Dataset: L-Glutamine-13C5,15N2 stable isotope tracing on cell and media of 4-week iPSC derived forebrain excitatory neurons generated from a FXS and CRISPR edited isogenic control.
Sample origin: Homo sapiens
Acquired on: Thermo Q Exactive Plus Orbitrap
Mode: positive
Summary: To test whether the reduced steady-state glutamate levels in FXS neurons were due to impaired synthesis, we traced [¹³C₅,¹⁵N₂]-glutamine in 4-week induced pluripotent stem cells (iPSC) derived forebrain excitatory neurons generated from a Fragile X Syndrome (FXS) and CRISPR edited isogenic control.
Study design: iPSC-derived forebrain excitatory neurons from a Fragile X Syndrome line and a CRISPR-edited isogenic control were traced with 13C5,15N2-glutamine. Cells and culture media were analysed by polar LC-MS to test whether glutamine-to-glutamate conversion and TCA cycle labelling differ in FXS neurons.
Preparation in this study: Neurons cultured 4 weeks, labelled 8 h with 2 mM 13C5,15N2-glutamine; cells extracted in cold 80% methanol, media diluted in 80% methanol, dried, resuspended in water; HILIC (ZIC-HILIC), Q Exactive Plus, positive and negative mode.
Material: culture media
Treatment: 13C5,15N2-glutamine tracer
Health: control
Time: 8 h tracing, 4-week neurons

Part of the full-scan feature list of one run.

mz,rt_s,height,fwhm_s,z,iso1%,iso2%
303.048,585,1.2e5,17,-,-,-
461.188,585,7.7e4,20,-,-,-
184.133,585,5.6e4,51,-,-,-
240.925,585,5.4e4,62,-,-,-
138.103,585,5.3e4,43,-,-,-
150.091,585,4.6e4,45,-,-,-
279.101,585,4.0e4,17,-,-,-
455.090,586,5.7e4,17,-,-,-
182.093,586,4.6e4,54,-,-,-
365.207,586,4.3e4,38,-,-,-
165.071,586,3.7e4,10,-,-,-
198.028,588,6.1e5,14,-,-,-
562.155,588,1.4e5,13,-,-,-
163.098,588,9.1e4,86,-,-,-
409.017,588,9.0e4,15,-,-,-
301.147,588,6.4e4,22,-,-,-
628.950,588,5.9e4,19,1,65,-
588.095,588,5.2e4,10,-,-,-
398.232,588,4.9e4,16,-,-,-
191.180,588,4.8e4,35,-,-,-
177.090,589,4.4e5,6,-,-,-
153.077,589,3.8e5,6,-,-,-
162.113,589,3.7e5,7,-,-,-
168.069,589,3.3e5,9,-,-,-
153.090,589,3.1e5,6,-,-,-
147.076,589,2.7e5,7,-,-,-
118.061,589,2.5e5,7,-,-,-
87.045,589,2.4e5,6,-,-,-
422.036,589,2.2e5,19,-,-,-
220.118,589,2.0e5,9,-,-,-
155.154,589,1.9e5,6,-,-,-
120.102,589,1.6e5,6,-,-,-
133.075,589,1.4e5,9,-,-,-
186.077,589,1.4e5,4,-,-,-
156.991,589,1.2e5,6,-,-,-
143.118,589,1.1e5,9,-,-,-
407.003,589,1.0e5,13,-,-,-
553.061,589,9.0e4,17,-,-,-
187.108,589,6.3e4,196,-,-,-
168.102,589,6.3e4,52,-,-,-
102.067,589,5.5e4,48,-,-,-
187.144,589,5.0e4,48,-,-,-
200.128,589,4.8e4,9,-,-,-
121.076,589,4.8e4,16,-,-,-
201.160,589,4.7e4,12,-,-,-
167.107,589,4.3e4,16,-,-,-
358.233,589,3.9e4,14,-,-,-
405.009,590,5.5e5,19,-,-,-
529.971,590,4.5e5,17,1,28,20
584.089,590,2.6e5,16,1,61,27
186.016,590,1.1e5,16,-,-,-
97.029,590,9.7e4,17,-,-,-
214.099,590,9.4e4,38,-,-,-
123.075,590,8.8e4,30,-,-,-
149.060,590,8.2e4,17,-,-,-
212.085,590,7.3e4,141,-,-,-
257.153,590,5.7e4,9,-,-,-
290.269,590,5.2e4,170,-,-,-
408.012,590,4.9e4,10,-,-,-
357.170,590,4.6e4,19,-,-,-
589.951,590,4.5e4,12,-,-,-
551.952,590,4.2e4,15,-,-,-
546.999,590,4.1e4,15,-,-,-
212.212,590,4.0e4,10,-,-,-
170.081,590,3.9e4,15,-,-,-
611.026,590,3.8e4,10,-,-,-
297.242,590,3.7e4,22,-,-,-
570.999,592,3.6e5,20,1,30,23
406.006,592,2.7e5,19,-,-,-
627.949,592,2.0e5,22,-,-,-
267.107,592,1.6e5,32,-,-,-
388.181,592,1.4e5,28,-,-,-
191.066,592,5.0e4,17,-,-,-
337.172,592,4.8e4,7,-,-,-
283.122,592,4.6e4,17,-,-,-
115.070,592,4.2e4,22,-,-,-
529.986,593,3.0e5,26,-,-,-
423.032,593,1.3e5,20,1,46,-
725.926,593,1.2e5,17,-,-,-
140.038,593,1.2e5,62,-,-,-
139.098,593,1.1e5,32,-,-,-
120.056,593,5.8e4,23,-,-,-
164.092,593,3.8e4,20,-,-,-
215.103,593,3.8e4,15,-,-,-
144.048,595,5.2e5,28,-,-,-
284.197,595,2.3e5,410,-,-,-
567.969,595,7.1e4,29,-,-,-
551.968,595,6.1e4,25,-,-,-
747.907,595,6.0e4,17,-,-,-
262.051,595,5.7e4,36,-,-,-
129.055,595,5.1e4,59,-,-,-
228.123,595,4.5e4,7,-,-,-
291.130,596,3.7e5,15,1,25,23
205.155,596,2.8e5,17,-,-,-
319.114,596,1.1e5,17,-,-,-
364.171,596,8.9e4,15,-,-,-
295.143,596,7.2e4,16,-,-,-
228.171,598,4.7e4,87,-,-,-
294.140,598,4.7e4,9,-,-,-
316.961,598,4.5e4,48,-,-,-
